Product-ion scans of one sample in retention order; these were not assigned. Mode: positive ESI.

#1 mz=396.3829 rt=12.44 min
156.1333 = 7
158.1489 = 100
159.1524 = 9
256.2608 = 36
257.2643 = 6
396.3832 = 29

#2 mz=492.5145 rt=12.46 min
225.2175 = 3
239.2336 = 6
242.2806 = 5
254.2814 = 73
255.2847 = 13
256.2610 = 7
268.2975 = 40
269.3009 = 7
478.4986 = 4
492.5150 = 100

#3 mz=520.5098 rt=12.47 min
266.2817 = 11
268.2974 = 100
269.3009 = 20
280.2613 = 14
282.2768 = 83
283.2798 = 16
284.2917 = 15
504.5148 = 13
517.3721 = 15
520.5098 = 19

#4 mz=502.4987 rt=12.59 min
239.2335 = 6
256.2607 = 7
266.2817 = 6
268.2972 = 100
268.3179 = 5
269.3008 = 9

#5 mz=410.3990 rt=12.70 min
128.1375 = 2
156.1328 = 20
170.1490 = 3
172.1646 = 100
173.1682 = 13
174.1439 = 13
195.1183 = 3
256.2604 = 7
366.3727 = 5
410.3994 = 19

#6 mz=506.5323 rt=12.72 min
239.2335 = 5
256.2607 = 6
266.2818 = 2
268.2972 = 88
268.3176 = 5
269.3007 = 17
506.5305 = 100

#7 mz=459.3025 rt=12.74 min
235.0484 = 36
236.0516 = 5
291.1125 = 100
292.1155 = 19
347.1760 = 95
348.1791 = 22
455.4930 = 7
457.2776 = 11
457.3148 = 10
457.3506 = 78

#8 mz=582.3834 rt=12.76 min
122.0912 = 40
124.0814 = 100
133.0804 = 21
298.3089 = 36
311.2922 = 35
347.1754 = 20
474.3137 = 51
530.3769 = 23
579.3523 = 91
580.3556 = 37

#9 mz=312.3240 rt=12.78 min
121.0957 = 9
147.1107 = 8
165.1218 = 7
179.1392 = 9
247.2027 = 29
248.2053 = 9
255.2287 = 9
256.2603 = 9
270.2767 = 11
312.3244 = 100

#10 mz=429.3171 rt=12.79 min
187.1837 = 1
257.2629 = 1
311.2914 = 3
312.2965 = 1
425.4548 = 17
426.4570 = 5
427.2657 = 2
427.3032 = 6
427.3384 = 2
429.3186 = 100

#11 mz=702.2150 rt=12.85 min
223.0603 = 38
266.9969 = 15
281.0492 = 32
341.0168 = 38
355.0691 = 100
356.0698 = 37
357.0672 = 23
359.0272 = 18
371.1012 = 16
429.0891 = 23

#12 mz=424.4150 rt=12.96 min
133.0807 = 9
170.0053 = 5
184.0218 = 8
184.1648 = 9
184.2009 = 5
186.1807 = 100
187.1846 = 13
239.1442 = 5
256.2615 = 27
424.4144 = 16

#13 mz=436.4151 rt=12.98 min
133.0805 = 20
155.9898 = 8
177.1069 = 10
195.1182 = 10
198.1810 = 100
199.1850 = 12
200.1965 = 27
239.1456 = 32
352.1775 = 8
433.2542 = 13

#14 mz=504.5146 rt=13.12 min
239.2336 = 8
256.2607 = 9
264.2661 = 2
266.2817 = 31
267.2852 = 6
268.2973 = 100
269.3008 = 17
504.5151 = 9

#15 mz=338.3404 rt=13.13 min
121.0968 = 57
135.1114 = 100
149.1269 = 87
153.1229 = 67
169.1181 = 59
177.1595 = 47
220.1272 = 91
279.2294 = 72
296.3282 = 76
336.2500 = 84

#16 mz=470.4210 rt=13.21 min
133.0803 = 5
227.1968 = 10
242.2081 = 5
268.2253 = 8
270.2404 = 100
271.2440 = 17
288.2513 = 6
298.2719 = 4
326.3053 = 5
467.3705 = 5

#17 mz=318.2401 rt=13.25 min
155.9907 = 41
170.0055 = 25
183.9979 = 22
184.0222 = 24
185.0311 = 23
219.1720 = 30
255.2286 = 75
315.1761 = 76
315.2130 = 28
318.2383 = 100

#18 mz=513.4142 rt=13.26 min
133.0804 = 9
177.1069 = 8
269.3000 = 12
270.3042 = 11
327.1995 = 5
341.3037 = 7
509.5454 = 38
510.5490 = 12
511.3997 = 6
513.4138 = 100

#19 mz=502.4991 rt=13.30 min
239.2336 = 8
256.2608 = 9
264.2660 = 5
266.2818 = 30
267.2851 = 6
268.2974 = 100
269.3010 = 10

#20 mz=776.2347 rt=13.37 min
223.0597 = 24
266.9964 = 11
281.0486 = 32
299.0595 = 10
341.0167 = 30
355.0688 = 100
356.0690 = 31
357.0675 = 17
371.0999 = 15
429.0886 = 17

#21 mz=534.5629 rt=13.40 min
239.2343 = 3
256.2614 = 3
268.2975 = 7
280.2605 = 4
296.3291 = 58
297.3324 = 12
408.7863 = 2
531.3881 = 54
532.3917 = 19
534.5624 = 100

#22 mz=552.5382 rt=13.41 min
239.2341 = 2
256.2608 = 2
268.2974 = 37
269.3008 = 7
506.5307 = 100
507.5342 = 37
508.5374 = 6
550.6299 = 38

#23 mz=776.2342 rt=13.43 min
223.0601 = 29
266.9968 = 14
281.0489 = 36
341.0170 = 42
355.0692 = 100
356.0684 = 43
357.0661 = 29
371.0999 = 26
429.0884 = 23
649.4517 = 15

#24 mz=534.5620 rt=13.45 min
239.2335 = 4
256.2609 = 4
268.2973 = 8
280.2611 = 4
296.3292 = 60
297.3323 = 12
363.7896 = 2
531.3884 = 57
532.3918 = 20
534.5623 = 100

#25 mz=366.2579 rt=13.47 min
194.1114 = 12
244.1537 = 10
256.2613 = 25
280.1509 = 10
318.2386 = 36
320.2546 = 65
321.2582 = 24
324.3244 = 100
325.3284 = 20
364.2472 = 14

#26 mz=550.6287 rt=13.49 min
239.2339 = 3
256.2607 = 2
266.2827 = 3
268.2975 = 31
269.3011 = 4
506.5305 = 80
507.5339 = 29
508.5368 = 5
547.3772 = 5
550.6301 = 100

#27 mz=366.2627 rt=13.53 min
194.1114 = 2
280.1492 = 2
316.2230 = 2
318.2386 = 15
319.2419 = 3
320.2544 = 22
321.2575 = 4
364.2085 = 4
364.2449 = 71
366.2605 = 100

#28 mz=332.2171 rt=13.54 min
206.1107 = 4
220.1275 = 15
277.2147 = 7
282.2767 = 11
283.2798 = 5
329.1559 = 7
329.1927 = 16
329.2281 = 13
330.2026 = 10
332.2178 = 100

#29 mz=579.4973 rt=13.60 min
133.0806 = 6
177.1078 = 6
283.2612 = 3
288.2509 = 3
371.2278 = 4
575.4152 = 67
576.4180 = 43
577.3772 = 11
577.4185 = 16
579.4980 = 100

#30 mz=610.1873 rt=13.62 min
221.0806 = 37
266.9971 = 20
281.0488 = 33
285.0076 = 14
318.2388 = 73
319.2418 = 13
355.0689 = 100
356.0699 = 30
357.0665 = 21
606.4297 = 33

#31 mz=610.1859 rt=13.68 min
221.0804 = 37
266.9966 = 22
281.0494 = 25
285.0069 = 12
318.2385 = 36
355.0687 = 100
356.0697 = 32
357.0671 = 20
400.9835 = 14
606.4286 = 14

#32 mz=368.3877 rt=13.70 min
194.1101 = 2
256.2603 = 34
257.2642 = 6
280.1498 = 1
283.2605 = 9
320.2548 = 7
321.2587 = 2
324.3247 = 9
325.3277 = 3
368.3874 = 100

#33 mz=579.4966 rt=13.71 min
133.0798 = 3
177.1084 = 2
199.1640 = 2
283.2610 = 2
284.2640 = 2
575.4142 = 29
576.4180 = 23
577.3814 = 6
577.4181 = 7
579.4973 = 100

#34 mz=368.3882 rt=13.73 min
244.1538 = 4
256.2608 = 24
257.2642 = 4
280.1490 = 5
283.2604 = 17
320.2540 = 25
321.2574 = 4
324.3246 = 19
325.3275 = 7
368.3875 = 100

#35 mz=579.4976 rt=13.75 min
133.0799 = 3
177.1076 = 2
284.2645 = 3
288.2513 = 2
371.2259 = 2
575.4142 = 30
576.4171 = 24
577.3765 = 7
577.4169 = 6
579.4971 = 100

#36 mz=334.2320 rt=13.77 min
149.1276 = 4
170.0062 = 4
206.1112 = 8
220.1265 = 27
221.1286 = 4
240.2650 = 16
296.3292 = 4
331.2081 = 100
332.2154 = 16
334.2336 = 10

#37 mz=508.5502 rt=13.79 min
239.2337 = 7
256.2609 = 9
266.2819 = 14
267.2852 = 5
268.2976 = 100
269.3010 = 19
504.5152 = 3
505.5186 = 3
506.5308 = 96
508.5448 = 24

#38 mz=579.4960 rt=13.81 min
133.0801 = 4
177.1071 = 4
266.2819 = 2
288.2507 = 2
371.2269 = 3
575.4145 = 57
576.4174 = 41
577.3756 = 14
577.4185 = 12
579.4975 = 100

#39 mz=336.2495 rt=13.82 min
206.1115 = 43
212.1397 = 17
220.1268 = 100
221.1294 = 23
240.2644 = 30
292.2239 = 17
297.2904 = 20
333.3129 = 29
334.2334 = 63
336.2504 = 38

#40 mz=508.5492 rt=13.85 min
239.2335 = 7
256.2608 = 9
266.2818 = 14
267.2849 = 6
268.2974 = 100
269.3008 = 19
504.5149 = 3
505.5183 = 4
506.5306 = 97
508.5451 = 35

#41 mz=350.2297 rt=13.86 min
194.1106 = 86
220.1272 = 37
222.1062 = 64
236.1229 = 100
248.1232 = 90
304.1864 = 47
347.1647 = 58
347.2032 = 45
348.2143 = 43
350.2310 = 93

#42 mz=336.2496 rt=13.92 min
206.1115 = 24
215.0316 = 18
220.1272 = 100
240.2655 = 28
280.2614 = 15
297.2861 = 14
333.1869 = 15
333.2183 = 17
334.2324 = 42
336.2500 = 46

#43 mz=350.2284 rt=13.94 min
194.1102 = 82
215.0309 = 40
222.1071 = 39
234.1063 = 62
236.1221 = 92
248.1227 = 100
276.1541 = 44
304.1861 = 41
347.1644 = 39
350.2292 = 87

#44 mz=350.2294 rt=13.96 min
194.1108 = 40
234.1064 = 44
236.1221 = 70
248.1227 = 100
276.1546 = 33
304.1862 = 34
347.1641 = 37
347.2026 = 45
347.3296 = 44
350.2284 = 71

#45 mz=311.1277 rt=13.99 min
187.0243 = 12
189.0228 = 6
205.0356 = 57
206.0392 = 4
207.0336 = 25
215.0314 = 100
216.0340 = 9
217.0297 = 48
218.0331 = 4
311.1279 = 8

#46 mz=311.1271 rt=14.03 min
187.0249 = 10
205.0355 = 53
206.0377 = 5
207.0339 = 24
215.0314 = 100
216.0344 = 10
217.0297 = 45
255.2297 = 5
309.1350 = 6
311.1277 = 6

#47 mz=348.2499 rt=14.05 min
194.1102 = 100
222.1054 = 45
234.1071 = 48
236.1220 = 90
248.1227 = 66
255.2277 = 52
284.2647 = 44
307.3091 = 46
345.2273 = 44
346.3104 = 43

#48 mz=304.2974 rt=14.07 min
212.2333 = 100
213.2365 = 16
218.0730 = 3
219.1688 = 2
240.2288 = 3
288.2288 = 3
290.2072 = 3
302.1892 = 3
302.2827 = 5
304.2977 = 25

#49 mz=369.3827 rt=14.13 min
137.1016 = 7
283.2608 = 28
284.2645 = 4
320.2541 = 11
321.2569 = 2
324.3244 = 100
325.3279 = 24
326.3311 = 2
369.3846 = 4

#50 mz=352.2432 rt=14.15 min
137.1017 = 68
194.1109 = 22
222.1067 = 14
236.1223 = 22
279.2275 = 16
340.1914 = 21
349.1817 = 100
350.1861 = 23
350.2294 = 28
352.2447 = 29

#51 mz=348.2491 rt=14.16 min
137.1017 = 55
194.1107 = 17
215.8623 = 22
216.8618 = 30
217.8574 = 100
218.8576 = 21
219.8554 = 22
235.8689 = 29
236.1225 = 14
283.2603 = 14

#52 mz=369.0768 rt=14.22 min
137.1017 = 88
138.1044 = 10
153.0974 = 6
268.2604 = 6
280.1504 = 6
283.2605 = 33
308.2929 = 8
320.2546 = 27
324.3245 = 100
325.3276 = 27

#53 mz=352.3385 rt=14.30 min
137.1025 = 19
164.8669 = 14
194.1104 = 15
210.8743 = 14
254.8656 = 100
255.8672 = 15
258.8603 = 14
272.8769 = 19
349.1810 = 37
350.2303 = 16

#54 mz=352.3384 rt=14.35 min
172.8564 = 41
190.8690 = 37
200.8649 = 48
201.8601 = 31
210.8785 = 27
218.8622 = 29
254.8651 = 100
272.8778 = 38
349.1825 = 61
350.2270 = 27

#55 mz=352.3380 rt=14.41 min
164.8677 = 50
168.8629 = 50
172.8560 = 64
184.8576 = 44
185.8896 = 51
200.8629 = 59
201.8617 = 66
232.7667 = 80
254.8648 = 100
258.8602 = 77

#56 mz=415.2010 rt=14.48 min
154.9956 = 51
172.8572 = 58
183.0280 = 51
225.0425 = 74
226.0511 = 100
247.8685 = 53
261.8990 = 52
262.8568 = 58
274.8752 = 51
285.8136 = 58

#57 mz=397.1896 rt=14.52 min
141.9531 = 100
169.9976 = 85
184.0136 = 51
198.0300 = 78
224.1198 = 44
226.0622 = 52
253.9969 = 47
310.1573 = 40
319.7786 = 51
335.1896 = 71

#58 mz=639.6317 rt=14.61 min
194.1098 = 4
311.3081 = 11
329.3199 = 9
363.7899 = 3
507.3178 = 9
508.3223 = 3
561.0832 = 3
605.4336 = 11
606.4296 = 8
639.6303 = 100

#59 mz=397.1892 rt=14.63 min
141.9554 = 46
169.9975 = 100
184.0138 = 44
253.9949 = 68
254.0954 = 35
266.1645 = 42
275.8879 = 66
310.1577 = 45
313.1674 = 41
335.1882 = 55

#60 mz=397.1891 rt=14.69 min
141.9548 = 70
156.9760 = 58
169.0130 = 55
169.9970 = 100
184.0131 = 63
236.8298 = 60
237.0534 = 48
253.0139 = 41
253.9963 = 63
269.7961 = 54

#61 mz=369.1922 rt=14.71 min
169.9973 = 34
212.0456 = 44
215.9742 = 47
226.0629 = 40
227.1234 = 100
253.9940 = 91
268.1100 = 41
283.8646 = 47
311.8639 = 65
328.0691 = 53

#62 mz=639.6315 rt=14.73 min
310.1624 = 4
311.3106 = 13
312.3112 = 3
329.3234 = 13
507.3157 = 8
508.3162 = 3
605.4291 = 11
606.4316 = 3
630.7355 = 3
639.6308 = 100

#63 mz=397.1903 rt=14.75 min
141.9531 = 100
169.9968 = 53
184.0139 = 43
224.1176 = 31
226.0621 = 24
240.0779 = 39
253.9953 = 29
261.8838 = 24
310.1564 = 32
313.1658 = 25

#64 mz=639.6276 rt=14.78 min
311.3105 = 12
329.3220 = 15
338.1873 = 3
371.3149 = 5
507.3188 = 8
508.3196 = 7
605.4302 = 15
606.4329 = 7
607.4249 = 3
639.6298 = 100

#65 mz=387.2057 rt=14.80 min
129.0495 = 15
131.9244 = 19
149.0178 = 100
156.9778 = 14
167.1027 = 13
208.9956 = 13
224.8286 = 16
248.0158 = 12
258.8235 = 13
269.8560 = 12

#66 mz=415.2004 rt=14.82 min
141.9640 = 65
165.0848 = 100
169.9980 = 99
184.0148 = 69
225.0398 = 67
229.8568 = 84
252.8244 = 84
264.9261 = 61
318.8394 = 61
350.0701 = 63

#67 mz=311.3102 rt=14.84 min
203.9005 = 47
224.8309 = 59
250.8981 = 38
254.8658 = 47
256.2603 = 49
265.8569 = 44
272.8750 = 41
283.8680 = 100
285.8643 = 48
293.8633 = 37

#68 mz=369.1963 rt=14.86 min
169.9974 = 38
174.9455 = 46
185.8900 = 39
210.0035 = 64
210.9663 = 41
236.8314 = 57
243.8481 = 42
253.9961 = 100
265.8578 = 44
306.7568 = 39

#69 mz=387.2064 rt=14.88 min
129.0489 = 22
149.0184 = 100
167.0296 = 23
169.9995 = 18
201.8623 = 20
211.1408 = 23
212.0436 = 17
218.8643 = 26
229.8278 = 17
251.8507 = 25

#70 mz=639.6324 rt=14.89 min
119.0296 = 35
133.0438 = 63
149.0404 = 45
199.1841 = 38
281.2607 = 33
310.1559 = 36
311.3113 = 84
329.3217 = 100
330.3224 = 45
339.1977 = 30

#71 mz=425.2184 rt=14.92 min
169.9981 = 42
184.0130 = 23
240.0762 = 19
254.0921 = 18
282.2766 = 22
308.1613 = 20
310.1573 = 100
338.1891 = 31
341.1987 = 18
369.1959 = 30

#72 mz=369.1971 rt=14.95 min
173.9915 = 53
185.8882 = 75
208.8332 = 58
214.8696 = 54
224.8291 = 67
226.8278 = 80
244.7884 = 100
253.9959 = 81
283.8692 = 58
285.8239 = 61

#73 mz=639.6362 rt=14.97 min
311.3111 = 13
312.3129 = 5
329.3213 = 12
405.3213 = 4
507.3182 = 9
508.3215 = 6
509.3148 = 4
605.4287 = 8
606.4341 = 7
639.6317 = 100

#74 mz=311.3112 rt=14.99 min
162.8295 = 37
164.8685 = 94
172.8576 = 48
184.8577 = 43
185.8879 = 100
209.8699 = 51
212.8647 = 45
238.8710 = 38
241.8579 = 39
256.2592 = 37

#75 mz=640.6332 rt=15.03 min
311.3126 = 11
312.3127 = 10
329.3225 = 16
330.3235 = 6
371.3181 = 5
507.3205 = 10
508.3223 = 8
605.4302 = 18
606.4338 = 4
640.6343 = 100

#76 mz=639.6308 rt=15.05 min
127.0881 = 23
129.1026 = 20
133.0452 = 43
149.0390 = 25
310.1565 = 18
311.3112 = 100
329.3209 = 74
330.3257 = 26
396.6876 = 17
605.4241 = 28

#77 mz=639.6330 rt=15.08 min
311.3112 = 12
329.3206 = 11
371.3164 = 5
372.3160 = 3
507.3184 = 9
509.3192 = 3
560.0882 = 3
605.4282 = 10
606.4271 = 5
639.6306 = 100

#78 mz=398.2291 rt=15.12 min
141.9534 = 55
184.0141 = 27
198.0272 = 26
212.0442 = 23
310.1570 = 100
311.1627 = 46
333.1718 = 23
335.1891 = 54
356.0657 = 29
396.4222 = 25

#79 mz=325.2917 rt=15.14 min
172.8571 = 68
173.8559 = 25
180.8386 = 29
185.8882 = 32
190.8683 = 49
200.8638 = 53
221.9101 = 30
235.8340 = 26
242.7953 = 100
279.0916 = 92

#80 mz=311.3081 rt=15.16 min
162.8274 = 80
164.8694 = 39
172.8566 = 37
185.8889 = 37
190.8676 = 42
198.8502 = 40
203.9012 = 62
211.9368 = 40
256.2608 = 100
263.9024 = 40

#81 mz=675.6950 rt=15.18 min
385.1816 = 40
416.2216 = 50
540.6789 = 39
594.4357 = 78
596.1387 = 40
599.0025 = 38
604.2085 = 42
653.4683 = 40
663.4562 = 100
664.4601 = 67

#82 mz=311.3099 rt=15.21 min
185.8888 = 92
208.9382 = 28
224.8289 = 35
244.8407 = 28
248.8543 = 46
250.8294 = 30
254.8651 = 100
256.2614 = 56
258.8582 = 33
272.8747 = 33

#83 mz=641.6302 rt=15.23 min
311.3105 = 11
329.3239 = 9
371.3163 = 3
507.3186 = 7
508.3195 = 4
605.4304 = 5
606.4330 = 4
607.4330 = 3
639.6307 = 100
641.6356 = 21

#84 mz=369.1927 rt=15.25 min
129.0494 = 28
215.9743 = 33
226.0613 = 30
227.1242 = 100
240.0768 = 54
253.9963 = 46
254.0927 = 42
310.1567 = 36
328.0674 = 23
339.3186 = 24

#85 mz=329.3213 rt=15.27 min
164.8251 = 79
168.8619 = 78
170.9081 = 58
175.9854 = 59
187.8672 = 62
190.8679 = 62
209.8219 = 62
210.8757 = 100
216.0082 = 77
277.8347 = 72

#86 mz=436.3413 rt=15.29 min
184.0140 = 19
212.0452 = 19
226.0615 = 20
240.0783 = 41
254.0933 = 36
266.1659 = 20
268.1089 = 20
310.1573 = 100
311.1622 = 17
338.1884 = 20

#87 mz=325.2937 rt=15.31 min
162.8284 = 51
172.8567 = 100
185.8888 = 27
207.8282 = 26
209.8240 = 35
211.9726 = 31
235.8337 = 35
244.7939 = 30
262.8018 = 39
279.0906 = 94

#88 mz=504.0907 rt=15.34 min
213.9789 = 90
309.1469 = 59
416.2209 = 53
437.0670 = 55
445.0986 = 53
463.0641 = 100
464.0708 = 90
464.8213 = 53
466.0675 = 57
481.0740 = 75

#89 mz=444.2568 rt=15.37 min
211.1404 = 65
310.1588 = 100
328.1721 = 38
338.1880 = 39
387.1645 = 32
405.1725 = 97
406.1718 = 36
423.1823 = 44
424.1807 = 37
444.2517 = 40

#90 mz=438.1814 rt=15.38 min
169.9984 = 19
198.0281 = 18
212.0455 = 24
226.0621 = 19
240.0770 = 35
268.1108 = 25
310.1575 = 100
311.1610 = 22
338.1890 = 19
397.1897 = 18

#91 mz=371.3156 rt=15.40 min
198.0293 = 35
215.9744 = 37
227.1248 = 46
240.0762 = 26
252.9895 = 25
253.9956 = 100
263.8230 = 24
264.0521 = 26
285.8645 = 27
368.3876 = 68

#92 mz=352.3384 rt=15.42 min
127.0872 = 84
137.0409 = 85
173.9814 = 72
187.9112 = 96
211.1382 = 54
215.8631 = 62
227.1950 = 100
256.2600 = 57
261.8134 = 59
267.0758 = 71

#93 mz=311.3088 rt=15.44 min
141.9893 = 59
164.8688 = 94
166.9165 = 48
169.9005 = 100
172.8561 = 86
187.9132 = 64
203.8993 = 68
235.8313 = 55
235.9141 = 60
242.8400 = 51

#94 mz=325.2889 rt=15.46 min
172.8565 = 27
190.9292 = 27
225.8355 = 38
242.7979 = 96
244.7952 = 82
260.8069 = 44
267.8439 = 32
279.0921 = 100
285.2759 = 61
325.2881 = 63

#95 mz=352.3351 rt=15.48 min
138.0426 = 64
150.9277 = 59
157.0951 = 59
160.9857 = 61
177.0841 = 61
198.8748 = 60
211.1412 = 100
211.1800 = 84
227.1962 = 96
336.1941 = 76

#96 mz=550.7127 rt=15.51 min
372.9218 = 53
463.7610 = 52
466.0696 = 100
501.6558 = 60
506.5338 = 74
506.8467 = 50
510.1038 = 51
510.1386 = 54
514.0740 = 79
514.1511 = 75

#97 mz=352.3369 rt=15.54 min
137.0397 = 100
143.1187 = 89
145.9534 = 70
185.1692 = 51
185.8864 = 46
208.8350 = 48
211.1385 = 43
227.1958 = 51
267.0742 = 66
280.1304 = 90

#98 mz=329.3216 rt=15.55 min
166.8950 = 27
174.9897 = 32
183.1452 = 29
226.8430 = 29
227.1960 = 68
244.7915 = 95
262.8061 = 49
270.2758 = 94
277.8347 = 52
285.2758 = 100

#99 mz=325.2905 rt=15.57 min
174.9875 = 51
183.0951 = 33
242.7981 = 46
244.7946 = 29
279.0913 = 85
283.8226 = 44
285.2780 = 80
285.8217 = 40
286.2781 = 32
325.2917 = 100

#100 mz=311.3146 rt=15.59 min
252.8283 = 41
254.8643 = 100
255.8645 = 39
256.2608 = 89
272.0321 = 72
272.8771 = 49
279.2278 = 44
283.8682 = 63
294.2382 = 50
309.1283 = 57

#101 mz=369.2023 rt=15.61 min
129.0489 = 18
147.0582 = 16
212.0444 = 26
227.1244 = 100
228.1281 = 18
240.0783 = 29
253.9940 = 35
268.1091 = 17
327.2081 = 17
328.0691 = 21

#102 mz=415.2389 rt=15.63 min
141.9527 = 43
155.9836 = 37
211.1397 = 58
212.0428 = 64
243.9396 = 37
271.1513 = 100
309.1715 = 49
310.1578 = 52
311.1591 = 44
372.1733 = 63

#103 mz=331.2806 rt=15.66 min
151.0909 = 54
227.1967 = 87
250.8569 = 63
255.2294 = 49
270.2761 = 51
270.8869 = 46
272.8752 = 100
275.8780 = 56
288.8012 = 49
313.2707 = 57

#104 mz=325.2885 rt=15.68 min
162.8273 = 59
172.8573 = 82
191.8349 = 32
203.8994 = 36
215.8078 = 52
227.8734 = 36
244.7934 = 45
279.0904 = 100
280.0938 = 73
284.2942 = 38

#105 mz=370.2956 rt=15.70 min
147.0600 = 13
198.0297 = 13
202.9508 = 15
215.9749 = 13
226.0605 = 17
227.1241 = 100
240.0759 = 24
253.9947 = 30
254.0936 = 14
368.3888 = 38

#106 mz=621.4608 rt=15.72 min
221.0799 = 29
310.1540 = 24
507.3178 = 39
508.3203 = 21
528.8436 = 18
538.7714 = 24
605.4269 = 100
606.4266 = 77
608.4258 = 19
618.2856 = 22

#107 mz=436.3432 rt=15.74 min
310.1571 = 100
311.1606 = 34
338.1878 = 25
356.1622 = 34
356.1996 = 26
397.1910 = 91
397.2274 = 50
398.1935 = 26
415.2018 = 53
415.2391 = 41

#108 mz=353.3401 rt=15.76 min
213.2003 = 5
227.2140 = 7
241.2312 = 7
309.2953 = 7
311.3109 = 100
312.3135 = 26
313.3130 = 6
329.3218 = 97
330.3249 = 23
353.3405 = 11

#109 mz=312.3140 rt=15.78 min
149.0540 = 38
166.0831 = 31
196.9639 = 30
201.1606 = 29
210.9275 = 40
225.8052 = 47
227.8767 = 34
237.0946 = 32
256.2622 = 100
257.2643 = 31

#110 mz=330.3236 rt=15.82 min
174.9872 = 64
190.8688 = 49
193.9248 = 86
204.8944 = 51
227.1956 = 83
243.8727 = 88
254.8645 = 100
270.2763 = 71
277.8350 = 65
282.2761 = 92

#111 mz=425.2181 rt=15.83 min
131.9227 = 84
183.0276 = 59
204.9660 = 60
230.9574 = 68
240.0780 = 100
262.7989 = 61
299.1259 = 64
310.1592 = 64
311.1642 = 81
318.9547 = 64

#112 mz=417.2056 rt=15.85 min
149.0183 = 20
228.8927 = 18
270.2428 = 20
271.1515 = 100
295.1906 = 19
337.2032 = 17
339.1977 = 28
371.1652 = 16
377.8732 = 19
397.2917 = 17

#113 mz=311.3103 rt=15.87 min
148.1135 = 30
164.8676 = 71
165.9426 = 51
168.8622 = 29
190.8693 = 44
196.8573 = 35
202.8680 = 66
224.8298 = 36
224.9471 = 30
256.2615 = 100

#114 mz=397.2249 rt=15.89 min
141.9532 = 46
184.0135 = 92
240.0760 = 71
268.1086 = 73
310.1569 = 100
311.1621 = 93
313.1656 = 60
315.1579 = 56
335.1885 = 95
336.1768 = 55

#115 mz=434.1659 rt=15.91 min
198.0311 = 14
212.0457 = 14
226.0620 = 29
240.0771 = 18
254.0929 = 30
266.1665 = 16
268.1099 = 19
310.1565 = 100
338.1884 = 23
415.2004 = 13

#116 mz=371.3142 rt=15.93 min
129.0493 = 37
155.9814 = 28
198.0287 = 29
215.9730 = 30
227.1234 = 27
250.8481 = 25
253.9955 = 100
254.0951 = 32
368.3882 = 30
369.3919 = 24

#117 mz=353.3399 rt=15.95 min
113.0737 = 100
127.0882 = 69
169.9713 = 62
172.8553 = 72
183.1524 = 64
194.9328 = 78
211.1413 = 79
227.1960 = 79
236.8532 = 57
280.1320 = 71

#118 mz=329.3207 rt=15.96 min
174.9870 = 22
183.0981 = 39
244.7940 = 33
261.8150 = 21
267.2702 = 22
272.8746 = 19
282.2743 = 35
285.2768 = 100
311.3093 = 21
325.2895 = 32

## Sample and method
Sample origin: Aspergillus terreus
Mass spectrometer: impact II
Strain: NIH2624
Method: impact II
Medium: YPD
Data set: Aspergillus terreus NIH2624 in different media
Keywords: Aspergillus terreus NIH2624, Aspergillus
